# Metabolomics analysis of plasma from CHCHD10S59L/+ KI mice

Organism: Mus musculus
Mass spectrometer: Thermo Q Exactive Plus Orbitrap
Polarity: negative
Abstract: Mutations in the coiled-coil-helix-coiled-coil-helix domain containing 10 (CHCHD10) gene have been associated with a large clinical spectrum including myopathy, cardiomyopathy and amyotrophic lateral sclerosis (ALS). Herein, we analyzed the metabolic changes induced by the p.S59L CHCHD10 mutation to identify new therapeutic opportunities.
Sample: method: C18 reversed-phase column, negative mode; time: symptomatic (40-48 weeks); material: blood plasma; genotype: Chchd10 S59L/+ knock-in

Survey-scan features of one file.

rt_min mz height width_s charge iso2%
12.38 457.333 5.3e5 3 1 -
12.38 255.197 3.3e5 6 - -
12.38 503.339 2.2e5 2 1 -
12.38 451.230 1.9e5 3 - -
12.38 342.265 1.0e6 3 1 -
12.38 117.918 9.6e5 4 - -
12.38 313.239 5.1e5 5 1 -
12.38 269.155 3.1e5 2 1 -
12.38 215.165 2.0e5 13 - -
12.39 337.239 2.4e5 7 1 -
12.40 377.270 1.2e6 3 1 4
12.40 307.190 1.2e6 3 1 -
12.40 313.181 7.2e5 3 1 -
12.40 344.281 4.9e5 4 1 -
12.40 375.177 4.1e5 3 1 -
12.40 381.169 3.4e5 3 1 -
12.40 270.216 2.7e5 7 - -
12.40 445.258 2.5e5 3 1 -
12.41 340.250 4.1e5 5 - -
12.41 337.200 2.3e5 7 - -
12.42 310.239 9.5e5 2 1 -
12.42 100.925 3.2e5 25 - -
12.42 485.217 2.0e5 3 1 -
12.42 257.212 2.7e5 3 1 -
12.42 376.226 1.8e5 6 - -
12.43 117.918 9.4e5 2 - -
12.43 385.200 3.6e5 3 1 -
12.44 291.161 4.4e5 6 - -
12.44 555.216 3.1e5 3 1 -
12.45 117.918 9.1e5 1 - -
12.46 377.162 1.2e6 27 1 8
12.46 513.137 2.2e5 18 - -
12.46 445.150 3.8e5 23 1 -
12.47 323.223 3.4e5 4 1 -
12.47 117.918 9.3e5 1 - -
12.47 267.197 4.4e5 5 1 -
12.48 90.932 3.4e5 150 - -
12.49 339.216 5.4e5 7 1 -
12.49 483.306 2.4e5 4 1 -
12.49 309.102 2.2e5 11 - -
12.49 117.918 8.8e5 2 - -
12.49 393.227 8.2e5 3 1 -
12.49 399.218 3.3e5 3 1 -
12.49 312.255 3.1e5 3 1 -
12.49 461.214 2.8e5 3 1 -
12.49 389.270 2.3e5 3 1 -
12.50 455.317 6.5e5 3 1 -
12.50 407.204 2.3e5 6 1 -
12.50 114.989 1.8e5 29 - -
12.53 117.918 8.9e5 2 - -
12.54 718.248 2.1e5 7 1 -
12.54 243.160 2.1e5 4 - -
12.54 650.261 4.9e5 7 1 -
12.54 281.213 2.2e5 3 - -
12.54 223.110 1.7e5 8 - -
12.55 443.302 1.9e5 10 - -
12.55 255.197 2.0e5 3 - -
12.56 499.191 2.5e5 4 - -
12.56 415.271 1.8e5 5 1 -
12.56 431.203 6.9e5 4 1 -
12.56 337.239 2.3e5 3 1 -
12.56 425.187 1.8e5 3 - -
12.57 297.207 3.5e5 3 1 -
12.57 267.197 2.6e5 3 1 -
12.57 582.342 4.2e5 7 - -
12.57 118.926 3.2e5 13 - -
12.57 323.223 2.9e5 3 1 -
12.58 117.918 9.7e5 4 - -
12.58 385.260 8.3e5 3 - -
12.58 407.242 2.3e5 4 - -
12.59 386.264 1.9e5 4 - -
12.60 114.989 1.9e5 13 - -
12.61 335.060 4.0e5 11 - -
12.61 372.902 3.1e5 94 - -
12.62 117.918 1.0e6 2 - -
12.62 361.200 7.5e5 8 - -
12.62 431.244 5.0e5 3 1 -
12.62 355.250 2.2e5 4 - -
12.62 529.281 1.2e6 3 1 9
12.63 429.188 3.5e5 8 - -
12.64 279.128 2.5e5 17 - -
12.65 115.907 2.0e5 1 - -
12.65 317.213 2.8e5 3 1 -
12.66 545.276 2.2e5 5 1 -
12.67 311.185 2.9e5 3 1 -
12.67 304.084 3.0e5 11 - -
12.67 339.216 2.0e5 4 - -
12.67 333.205 5.6e5 3 1 -
12.67 498.290 3.3e5 6 1 -
12.67 237.100 2.9e5 10 - -
12.67 401.193 2.2e5 3 - -
12.68 315.254 3.8e5 4 1 -
12.68 341.213 2.0e5 3 - -
12.69 469.365 5.3e5 3 1 -
12.69 373.177 2.1e5 2 1 -
12.70 117.918 1.1e6 3 - -
12.70 102.956 7.0e5 70 - -
12.70 437.291 4.5e5 3 1 -
12.71 580.257 2.3e5 8 - -
12.71 304.914 5.2e5 138 - -
12.72 455.318 3.2e5 3 1 -
12.73 146.960 6.0e5 21 - -
12.73 321.205 3.9e5 3 1 -
12.74 117.918 1.0e6 2 - -
12.74 194.924 2.2e5 114 - -
12.74 337.200 1.8e5 4 - -
12.75 411.216 6.1e5 2 1 -
12.75 269.213 1.1e6 4 1 -
12.75 479.203 2.2e5 2 - -
12.75 315.057 6.4e5 4 1 67
12.76 517.174 2.1e5 3 1 -
12.76 114.933 5.9e5 23 - -
12.76 523.191 5.1e5 2 1 -
12.76 449.186 2.6e5 3 1 -
12.77 255.197 3.8e5 3 1 -
12.77 591.179 2.5e5 2 1 -
12.77 229.181 2.0e5 14 - -
12.78 271.228 1.1e6 3 1 -
12.78 117.918 1.1e6 3 - -
12.79 305.189 3.5e5 4 1 42
12.79 339.216 1.9e5 3 - -
12.79 373.177 2.3e5 3 - -
12.79 459.274 1.2e6 3 1 -
12.79 527.261 4.6e5 3 1 -
12.79 311.202 4.6e5 2 1 -
12.79 445.260 4.4e5 3 1 -
12.79 238.932 2.6e5 62 - -
12.80 595.249 1.8e5 3 1 -
12.80 513.303 3.3e5 6 - -
12.82 281.143 4.2e5 11 - -
12.82 580.287 2.5e5 5 1 -
12.82 481.365 2.2e5 3 1 -
12.82 407.242 1.9e5 3 1 -
12.82 512.300 1.2e6 6 - -
12.82 117.918 1.0e6 3 - -
12.82 385.260 6.6e5 3 1 -
12.82 328.904 3.8e5 111 - -
12.82 238.072 2.0e5 14 - -
12.82 146.997 1.9e5 50 - -
12.83 523.305 3.2e5 4 1 -
12.83 501.323 2.1e5 5 - -
12.83 455.317 1.2e6 5 1 5
12.85 260.917 2.3e5 112 - -
12.85 539.319 2.3e5 7 - -
12.85 114.933 5.6e5 2 - -
12.86 477.250 1.9e5 3 1 -
12.86 431.244 2.4e5 3 1 -
12.87 365.231 5.1e5 6 1 -
12.87 397.113 2.7e5 4 1 -
12.87 433.219 2.5e5 4 1 -
12.87 380.109 4.2e5 3 1 -
12.87 561.271 3.9e5 3 1 -
12.88 363.216 6.4e5 5 - -
12.88 283.228 3.7e5 16 - -
12.88 314.234 2.2e5 4 1 -
12.89 117.924 3.8e5 41 - -
12.89 299.096 4.5e5 3 - -
12.90 285.244 6.3e5 3 1 -
12.90 431.203 2.8e5 5 1 -
12.90 319.228 1.1e6 3 1 -
12.90 117.918 1.1e6 4 - -
12.91 185.118 3.2e5 15 - -
12.91 387.216 2.7e5 2 - -
12.91 475.307 3.4e5 3 1 -
12.91 332.115 3.3e5 7 1 -
12.91 339.216 1.9e5 3 - -
12.92 271.228 9.6e5 3 1 -
12.92 378.242 4.0e5 10 1 -
12.92 429.302 3.1e5 3 1 -
12.92 115.932 1.8e5 1 - -
12.92 249.964 2.2e5 46 - -
12.92 175.959 4.8e5 156 - -
12.92 345.244 2.9e5 3 1 -
12.93 269.213 8.7e5 3 1 -
12.93 586.316 8.2e5 7 - -
12.93 321.244 5.5e5 3 1 -
12.93 556.326 5.4e5 5 - -
12.93 337.200 1.8e5 4 1 -
12.94 100.932 1.9e5 29 - -
12.94 530.280 2.1e5 6 - -
12.95 114.933 6.2e5 6 - -
12.95 587.319 3.0e5 7 1 -
12.95 399.276 4.5e5 3 1 -
12.95 588.898 3.8e5 68 - -
12.96 483.381 5.4e5 3 - -
12.96 545.276 5.0e5 6 - -
12.96 654.303 1.7e5 6 - -
12.97 117.918 1.2e6 5 - -
12.97 484.384 1.9e5 2 - -
12.97 562.316 7.0e5 8 1 8
12.98 582.881 4.8e5 66 - -
12.98 100.925 4.1e5 20 - -
12.98 385.260 3.2e5 3 1 -
12.98 321.148 8.0e5 13 1 -
12.98 520.911 6.4e5 69 - -
12.98 342.873 2.0e5 33 - -
12.98 243.947 1.8e5 79 - -
12.99 421.188 7.8e5 25 - -
13.00 160.976 1.2e6 154 - -
13.00 446.906 1.0e6 84 - -
